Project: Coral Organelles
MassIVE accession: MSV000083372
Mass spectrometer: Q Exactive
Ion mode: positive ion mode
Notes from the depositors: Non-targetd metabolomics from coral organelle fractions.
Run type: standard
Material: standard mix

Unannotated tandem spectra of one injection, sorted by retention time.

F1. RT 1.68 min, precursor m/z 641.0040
peak_mz = 330.0045,337.0117,378.8339,445.9690,514.0780,518.0027,538.0063,539.9825,562.0029,579.9462,582.0310,601.9392,602.0244,603.0215,605.0408,622.0373,641.0112
RelativeIntensity = 41,41,46,52,46,56,49,88,52,41,49,139,1000,182,40,62,80

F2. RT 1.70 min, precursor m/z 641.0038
peak_mz = 248.9839,290.9294,300.9950,353.9604,389.9730,393.9732,447.2329,477.9830,518.9990,529.9172,540.0045,541.9997,549.1508,562.0184,582.0094,583.0073,597.8132,601.8942,602.0255,602.9529,603.0341,637.9056,641.0025
RelativeIntensity = 62,42,46,42,42,56,52,47,42,49,187,68,42,64,294,52,42,56,1000,47,251,56,103

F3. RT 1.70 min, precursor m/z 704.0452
peak_mz = 223.0779,312.9672,493.7603,498.9373,581.9888,582.0261,602.0200,603.0162,615.8351,618.0200,622.0194,643.9167,644.0096,645.0199,682.3071,685.9749
RelativeIntensity = 58,50,49,49,96,50,394,86,52,53,53,57,1000,59,49,87

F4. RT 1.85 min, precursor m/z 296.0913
peak_mz = 118.9959,121.0715,148.0997,179.0156,200.8793,216.9006,228.1005,229.0715,236.0708,241.0696,268.0536,269.0626,278.8947,296.0914
RelativeIntensity = 55,53,61,63,66,52,52,52,483,55,66,79,51,1000

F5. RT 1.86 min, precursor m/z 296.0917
peak_mz = 107.0557,147.0927,160.0869,168.0807,178.0681,205.0390,217.0403,234.9297,236.0669,238.0764,243.1258,252.0647,268.0540,268.0980,269.0769,272.8963,296.0894
RelativeIntensity = 76,59,52,50,48,51,57,48,212,51,64,57,161,46,66,60,1000

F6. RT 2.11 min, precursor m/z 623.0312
peak_mz = 269.9373,287.9473,289.9418,290.9266,291.9368,329.9573,331.9526,333.9492,351.9584,353.9558,373.9656,393.9695,395.9655,413.9762,415.9710,455.9874,457.9826,475.9937,477.9892,478.9861,540.0068,541.0099,558.0172,559.0250,623.0317
RelativeIntensity = 35,52,64,46,40,40,121,36,99,61,43,216,49,140,137,192,72,220,427,50,1000,121,317,41,921

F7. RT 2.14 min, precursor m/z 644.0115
peak_mz = 169.0920,173.1263,243.9264,245.9285,289.9549,291.9411,308.9947,371.9694,373.9679,393.9914,396.8781,435.9834,517.9925,518.0319,538.0254,539.0040,541.0048,579.9476,583.0264,598.9702,602.0250,603.0304,637.9608,639.9733,640.9818,644.0061
RelativeIntensity = 57,61,50,55,63,47,62,67,45,46,51,58,90,49,129,68,64,44,85,49,1000,106,108,64,66,428

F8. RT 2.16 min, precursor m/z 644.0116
peak_mz = 127.9899,185.9523,205.9730,288.9313,296.9957,311.9457,316.9503,331.9402,337.2301,354.9037,393.9795,395.9582,421.9180,518.0230,538.0130,541.9997,582.0107,583.0153,599.9513,602.0255,602.1620,603.0182,617.9785,622.0292,637.9589,639.9493,640.9992,644.0140
RelativeIntensity = 47,63,52,49,56,61,51,70,50,60,84,58,50,83,52,95,272,52,54,997,56,112,48,117,97,69,56,1000

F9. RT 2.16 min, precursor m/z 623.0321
peak_mz = 269.9375,289.9431,290.9250,331.9528,351.9585,353.9547,373.9629,393.9706,411.9804,413.9754,415.9709,455.9867,457.9841,475.9922,477.9889,478.9865,540.0060,541.0123,558.0149,559.0209,623.0317
RelativeIntensity = 40,67,46,114,81,49,41,227,37,133,126,206,71,204,421,43,1000,122,337,44,955

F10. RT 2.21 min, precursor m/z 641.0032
peak_mz = 266.9604,309.9495,371.9711,496.9732,518.0066,521.9944,538.0306,540.0093,579.9691,582.0145,583.0089,601.9248,602.0248,603.0239,603.9862,622.0539,640.9974
RelativeIntensity = 46,37,37,47,52,39,40,48,48,82,46,98,1000,181,44,47,140

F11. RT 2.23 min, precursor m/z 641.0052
peak_mz = 263.1226,310.9925,353.0173,354.8189,372.9023,455.9839,514.0032,518.0029,539.9907,540.0221,543.1057,582.0204,583.0207,584.0228,602.0216,603.0176,631.4957,637.9479,641.0023
RelativeIntensity = 38,48,39,46,45,61,73,139,66,71,38,65,52,44,1000,63,47,74,263

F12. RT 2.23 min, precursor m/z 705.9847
peak_mz = 232.9835,351.9576,496.8780,535.9701,581.8760,582.0063,602.0167,603.0315,622.0360,643.9362,644.0129,645.0131,665.9606,685.9839,703.9910,705.9870
RelativeIntensity = 54,58,55,50,57,233,323,102,239,52,1000,130,95,59,58,362

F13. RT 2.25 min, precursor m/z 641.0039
peak_mz = 127.0071,311.0500,350.0140,435.9882,466.9390,479.9464,518.0126,539.9910,562.0089,582.0216,601.9312,602.0250,602.9534,603.0370,604.0362,630.9977,641.0012
RelativeIntensity = 46,52,45,65,45,52,108,129,59,102,91,1000,70,186,95,53,66

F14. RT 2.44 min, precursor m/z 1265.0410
peak_mz = 132.9843,546.2431,639.6550,643.9491,644.0090,645.0088,784.1119,1164.5750
RelativeIntensity = 85,46,51,149,1000,313,62,50

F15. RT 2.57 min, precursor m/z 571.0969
peak_mz = 226.0254,293.0133,301.0722,302.0745,303.0688
RelativeIntensity = 65,130,1000,159,41

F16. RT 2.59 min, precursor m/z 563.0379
peak_mz = 108.0456,124.0877,156.0116,204.0409,271.0308,272.0395,279.0878,293.0128,294.0137,295.0084,308.9854,311.0293,326.9900,344.9985,363.0116,365.0073
RelativeIntensity = 27,25,185,27,70,32,26,1000,173,82,52,27,21,98,171,25

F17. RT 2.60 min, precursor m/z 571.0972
peak_mz = 156.0118,226.0244,293.0140,301.0711,302.0753,303.0730,363.0156
RelativeIntensity = 29,59,156,1000,143,56,20

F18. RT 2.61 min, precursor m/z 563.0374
peak_mz = 156.0080,271.0292,272.0309,293.0123,294.0182,295.0108,308.9800,311.0197,344.9990,345.9972,363.0078
RelativeIntensity = 84,22,24,1000,199,90,27,59,31,23,115

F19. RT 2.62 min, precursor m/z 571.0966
peak_mz = 156.0144,198.1807,217.0302,226.0247,229.0716,292.9536,293.0160,294.0104,301.0123,301.0739,301.1800,302.0754,303.0639,314.9908,319.1988,345.0042,363.0304,365.0316,400.9630,428.1690,568.2038
RelativeIntensity = 45,28,25,46,28,50,224,31,30,1000,25,149,106,25,26,34,33,30,22,24,27

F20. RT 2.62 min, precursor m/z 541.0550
peak_mz = 108.0436,110.0556,116.0288,120.0544,156.0112,157.0122,159.0018,184.1101,187.1221,219.0116,247.0813,271.0316,272.0286,273.0261,308.9771,314.9971,323.0478,344.9918,347.1863,363.0089,402.9765,454.1866,480.4737,495.9258
RelativeIntensity = 125,27,49,27,1000,98,27,27,34,35,29,361,30,68,33,29,29,43,30,52,29,32,45,27

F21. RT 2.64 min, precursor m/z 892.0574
peak_mz = 114.0541,142.0529,156.0119,158.0149,269.1586,271.0308,272.0297,274.0452,285.1618,303.0683,348.0233,378.0358,433.9525,438.9545,554.8736,621.8478,621.9449,622.0267,622.9799,623.0345,624.0375,705.9778,752.8922
RelativeIntensity = 37,40,718,49,38,618,79,47,45,47,46,44,44,47,38,43,117,1000,37,173,66,41,40

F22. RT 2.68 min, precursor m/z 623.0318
peak_mz = 125.9921,269.9372,287.9472,289.9424,290.9279,291.9373,311.9465,329.9552,331.9529,333.9488,351.9589,352.9465,353.9556,373.9642,393.9699,395.9669,413.9753,415.9707,455.9879,457.9821,475.9927,477.9883,478.9875,540.0051,541.0082,558.0154,559.0203,623.0317
RelativeIntensity = 37,49,39,79,38,43,33,42,125,39,94,32,40,36,218,39,140,140,187,69,211,366,46,1000,114,295,39,819

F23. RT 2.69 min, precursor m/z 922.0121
peak_mz = 299.1559,301.0663,301.1398,302.0822,302.2440,319.1172,326.9692,501.2998,585.8745,587.0856,622.0139,643.9337,644.0258,645.0231,678.0059,724.0516,750.8198,789.9559,789.9984,812.0349,838.4451,852.1375,922.0120
RelativeIntensity = 27,210,24,23,17,18,14,17,16,19,19,18,21,29,19,15,18,18,32,18,22,17,1000

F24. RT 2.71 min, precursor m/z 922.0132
peak_mz = 146.0603,226.0038,292.1011,301.0711,302.0590,305.2376,530.6968,547.0317,677.9918,678.9861,713.9888,789.9941,917.4479,922.0128
RelativeIntensity = 11,19,12,108,19,21,16,12,24,16,15,29,13,1000

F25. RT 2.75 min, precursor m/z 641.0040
peak_mz = 298.9704,314.1660,315.0063,374.8466,398.8862,418.9238,425.0705,453.9992,455.9834,517.9982,537.8074,539.9956,582.0067,602.0258,603.0314,622.0291,641.0043
RelativeIntensity = 45,44,33,38,33,33,38,38,88,48,38,63,37,1000,236,57,183

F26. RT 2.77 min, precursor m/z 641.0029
peak_mz = 169.0631,188.0101,248.0069,270.0096,372.9711,391.9662,394.2721,402.8573,440.9001,517.9755,518.0069,519.9899,538.0164,540.0042,541.0048,577.9492,582.0199,584.0231,602.0250,602.9728,603.0221,631.5026,637.9672,641.0002
RelativeIntensity = 33,32,32,37,42,29,35,32,29,30,67,38,51,67,29,38,62,35,1000,51,124,50,67,224

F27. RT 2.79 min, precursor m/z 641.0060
peak_mz = 233.0729,293.0328,311.9136,415.0631,458.0139,475.9943,503.7857,518.0095,521.0574,540.0060,582.0138,601.9111,602.0208,603.0277,604.0148,617.9720,622.0270,623.0308,637.9731,641.0062
RelativeIntensity = 30,37,32,33,32,34,30,30,30,70,67,50,1000,146,32,35,38,30,61,71

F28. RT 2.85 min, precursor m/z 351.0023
peak_mz = 101.0572,139.1122,149.1322,157.1045,173.0883,180.0111,205.0837,206.0885,226.9693,228.1413,230.0961,240.1102,270.9761,274.8760,293.3198,304.9567,333.0013,349.1882
RelativeIntensity = 43,46,60,55,70,50,1000,60,47,51,56,48,85,45,47,60,63,46

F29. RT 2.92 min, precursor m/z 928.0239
peak_mz = 285.0182,286.0174,287.0175,307.0006,308.0038,308.9983,310.0010,311.1683,322.9676,358.9897,360.9857,376.9992,378.0037,378.9978,606.9847,607.9865,608.9802,609.2496,609.9953,611.0319,624.9874,625.9969,626.9231,626.9905,627.9879,628.9834,644.0206,648.0032
RelativeIntensity = 97,40,102,843,251,303,73,41,48,317,71,369,55,186,308,133,192,41,56,50,1000,247,50,636,152,119,93,56

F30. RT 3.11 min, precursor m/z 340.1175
peak_mz = 135.9753,156.0376,162.0570,182.0580,183.0664,191.1002,202.0509,208.0647,210.0553,222.0722,222.0904,222.9473,238.0838,240.0277,245.8619,254.0444,255.0483,263.0806,282.0712,283.0742,284.0854,296.0660,312.0894,313.1100,323.0916,335.9496,340.1203
RelativeIntensity = 46,45,37,43,78,43,50,50,483,48,50,36,69,43,48,186,50,39,1000,198,54,37,54,45,60,37,141

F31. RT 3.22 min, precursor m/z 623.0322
peak_mz = 125.9921,247.9337,269.9367,274.9326,287.9468,289.9419,290.9264,291.9379,329.9583,331.9528,333.9478,351.9582,353.9561,373.9638,391.9739,393.9688,395.9664,413.9767,415.9712,455.9868,457.9845,475.9919,477.9885,478.9883,540.0053,541.0082,558.0155,623.0319
RelativeIntensity = 38,35,49,35,49,70,55,40,35,128,49,80,44,46,35,231,42,137,150,207,70,211,362,42,1000,110,315,856

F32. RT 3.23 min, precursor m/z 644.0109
peak_mz = 101.0375,129.9832,204.9840,207.9468,248.7966,260.9817,281.9411,303.0144,305.0031,359.0367,360.9784,393.9707,437.9266,445.0683,455.9829,477.9967,518.0208,538.0088,582.0122,583.0159,602.0251,603.0205,610.8922,638.9851,644.0128
RelativeIntensity = 71,46,53,68,59,82,55,46,50,49,55,137,47,46,55,48,46,80,156,73,1000,136,59,58,343

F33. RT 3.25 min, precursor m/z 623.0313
peak_mz = 269.9373,274.9315,287.9474,289.9415,290.9258,291.9364,329.9582,331.9536,333.9482,351.9583,353.9542,373.9635,393.9695,395.9674,411.9780,413.9762,415.9701,455.9872,457.9805,475.9931,477.9887,478.9867,540.0056,541.0079,558.0171,559.0222,623.0319
RelativeIntensity = 41,36,46,59,46,48,41,137,49,93,48,39,248,40,35,159,131,227,79,223,438,44,1000,100,333,38,910

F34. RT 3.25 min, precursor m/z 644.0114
peak_mz = 203.9634,208.0325,216.9730,229.1533,247.9286,249.9538,310.9564,314.9315,393.9333,396.9650,439.9840,445.2430,467.7872,468.4720,518.0007,519.9963,538.0237,539.9956,580.1644,582.0091,601.9408,602.0214,602.9870,603.0404,617.9712,623.0310,639.9543,644.0158
RelativeIntensity = 60,63,61,81,65,66,59,52,50,57,67,56,55,51,151,70,73,65,57,107,61,1000,53,73,63,74,71,357

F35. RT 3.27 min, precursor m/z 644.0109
peak_mz = 125.9933,177.0292,206.9713,248.9777,287.9389,329.9523,369.9170,370.8904,375.9781,381.0343,413.9732,455.9923,459.9658,484.9998,492.8581,503.0474,518.0062,537.2177,540.0098,582.0160,602.0248,603.0294,604.0409,619.9722,637.9739,641.0203,641.9805,644.0117
RelativeIntensity = 83,64,51,69,73,49,66,60,51,54,52,71,53,50,51,60,128,60,153,238,1000,89,50,85,114,78,68,729

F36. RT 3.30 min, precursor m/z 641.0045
peak_mz = 112.0001,248.9760,302.9649,316.9538,327.0949,415.9622,441.1684,477.9836,496.2442,500.0770,504.9283,522.0092,540.0089,544.8155,582.0182,599.9270,601.9158,602.0252,603.0169,636.2852,637.9700,640.9974
RelativeIntensity = 80,54,55,56,57,60,52,53,69,51,66,95,93,54,69,58,83,1000,308,63,93,323

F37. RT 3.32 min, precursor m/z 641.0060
peak_mz = 230.9410,259.0844,296.9822,308.9945,326.2133,351.9754,392.1100,430.9781,432.8067,476.0016,477.9889,501.9957,518.0086,538.0175,558.0141,559.9382,562.0173,567.6705,600.7679,602.0233,603.0242,604.0102,622.0225,641.0099
RelativeIntensity = 41,48,40,44,41,50,40,52,49,46,42,52,60,103,63,40,54,41,40,1000,127,41,44,98

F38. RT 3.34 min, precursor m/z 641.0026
peak_mz = 186.0814,229.1010,235.1087,244.1709,300.9891,318.1495,384.9764,410.9980,414.9470,489.8587,538.0046,539.9865,540.0327,541.1430,550.4716,562.0105,582.0126,583.0050,600.0721,602.0237,603.0172,617.9742,641.0049
RelativeIntensity = 40,46,38,41,44,47,46,42,54,55,70,48,48,40,40,40,77,50,42,1000,131,42,139

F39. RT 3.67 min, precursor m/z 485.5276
peak_mz = 108.0479,155.0669,156.0121,156.0762,218.0223,230.0792,236.0301,245.1036,311.0793,312.0822,313.0806,349.0237,350.0293,367.0411,368.0410,368.9669,369.0388,370.0212,370.0647,371.0384,385.0490,386.0487,387.0464,388.0304,389.0518,390.0508,403.0555,408.0650
RelativeIntensity = 91,25,175,211,33,39,22,61,662,111,63,206,44,137,22,22,25,89,23,25,1000,170,73,28,46,28,58,28

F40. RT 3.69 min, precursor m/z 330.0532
peak_mz = 95.0709,108.0316,108.0461,119.0543,149.0597,152.9566,154.0604,156.0090,162.9317,169.0981,188.1411,198.0267,203.1431,219.0588,230.0707,245.1002,258.0117,285.0639,287.0875,294.1945,302.0684,306.0580,311.0761,321.0450,330.0513
RelativeIntensity = 195,317,1000,212,183,209,721,331,183,166,169,177,238,212,186,378,180,157,174,186,430,163,671,166,360

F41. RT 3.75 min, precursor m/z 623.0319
peak_mz = 248.9799,269.9369,274.9325,287.9468,289.9424,290.9261,291.9388,311.9462,329.9576,331.9529,333.9482,351.9596,353.9550,373.9644,393.9698,395.9654,413.9755,415.9717,455.9883,457.9837,475.9924,477.9894,478.9861,540.0060,541.0108,558.0167,559.0194,623.0326
RelativeIntensity = 32,43,42,42,59,42,47,39,37,147,41,83,46,35,215,45,151,116,191,67,230,370,44,1000,105,347,45,875

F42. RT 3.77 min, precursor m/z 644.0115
peak_mz = 123.0139,204.9736,223.9675,226.0036,273.9531,291.9191,304.9057,334.0695,373.9645,380.9907,455.9810,477.9840,517.9996,538.0096,540.0176,562.0187,582.0013,583.0123,586.9839,601.9629,602.0250,602.9512,603.0272,617.9741,637.9727,639.9789,640.9791,644.0164
RelativeIntensity = 77,58,62,65,64,66,65,60,125,60,127,100,132,88,77,93,134,107,84,91,1000,59,195,59,103,61,103,544

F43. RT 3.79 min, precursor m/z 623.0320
peak_mz = 125.9917,269.9375,274.9310,287.9470,289.9423,290.9264,291.9377,309.9507,329.9562,331.9555,333.9489,351.9584,353.9549,373.9639,393.9698,395.9659,413.9752,415.9712,455.9861,457.9834,475.9927,477.9889,478.9833,540.0059,541.0105,558.0168,559.0178,623.0319
RelativeIntensity = 37,39,34,41,56,38,45,34,38,117,37,77,39,55,228,38,161,130,182,63,209,423,58,1000,115,337,41,868

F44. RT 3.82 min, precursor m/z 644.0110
peak_mz = 123.9957,166.0187,183.9518,212.9166,248.9814,332.9972,333.0649,414.9062,416.9579,434.7328,435.9807,455.9796,477.9873,517.9975,519.0222,538.0171,540.0198,562.0129,582.0106,602.0164,603.0268,620.9231,622.0219,623.0631,635.9882,637.9891,639.9721,644.0104
RelativeIntensity = 56,57,58,72,72,127,61,65,83,60,88,62,68,100,88,64,61,130,110,1000,164,68,71,60,80,101,60,468

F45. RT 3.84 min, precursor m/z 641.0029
peak_mz = 155.0821,270.2398,292.9208,299.9666,313.2190,324.0109,339.9995,340.9424,341.0210,418.9798,480.7535,518.0014,520.0037,540.0027,541.0167,554.9744,562.0172,582.0248,601.9205,601.9677,602.0229,603.0275,603.9854,622.0222,641.0052
RelativeIntensity = 42,43,38,42,35,48,39,40,36,35,44,53,38,75,44,36,53,37,71,92,1000,123,35,43,144

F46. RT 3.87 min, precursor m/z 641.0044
peak_mz = 169.1266,182.0723,185.1277,193.0013,228.9781,327.1012,330.9844,422.9405,454.9639,456.0674,468.9725,472.9479,478.9941,479.1824,516.9982,517.9868,521.9996,553.0273,568.8542,582.0151,601.7418,601.8115,601.9630,602.0241,603.0334,622.0187,638.9727,641.0032
RelativeIntensity = 68,53,49,54,50,76,54,49,58,51,53,53,68,54,50,71,55,51,65,106,52,50,87,1000,136,57,51,232

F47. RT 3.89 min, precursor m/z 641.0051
peak_mz = 184.0761,234.0429,240.9074,276.9821,295.1524,316.9357,366.0907,404.9240,406.9049,430.9071,439.3915,440.1080,442.8792,445.9411,455.9854,518.0375,522.0635,535.9680,540.0130,581.9985,594.0733,601.9281,602.0242,603.0332,619.9641,622.0094,622.2997,641.0023
RelativeIntensity = 42,49,56,56,42,43,51,51,59,51,50,46,44,59,60,46,49,56,76,81,44,71,1000,144,50,52,56,152

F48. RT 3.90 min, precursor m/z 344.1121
peak_mz = 158.0550,158.0849,162.0436,174.0913,190.9473,198.0919,202.9573,212.9441,220.0948,258.8991,263.1499,270.0751,271.0821,288.0864,289.0950,298.0772,316.0809,317.0830,318.0865,330.9156
RelativeIntensity = 53,38,39,44,40,49,43,45,44,43,44,1000,118,242,47,154,344,79,72,45

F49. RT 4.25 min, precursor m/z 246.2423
peak_mz = 102.0944,148.0951,163.0045,163.1001,166.9128,175.1088,185.2125,202.2107,203.2169,219.9423,220.0553,228.2304,246.2408
RelativeIntensity = 63,46,43,52,45,60,57,57,45,62,40,450,1000

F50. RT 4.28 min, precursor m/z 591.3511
peak_mz = 105.0685,117.0697,191.0855,233.1319,234.1370,278.1890,279.1930
RelativeIntensity = 24,25,33,223,35,1000,229

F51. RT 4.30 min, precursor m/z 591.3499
peak_mz = 105.0724,117.0717,191.0851,233.1323,234.1360,278.1895,279.1922,280.1956
RelativeIntensity = 22,42,31,214,32,1000,182,22
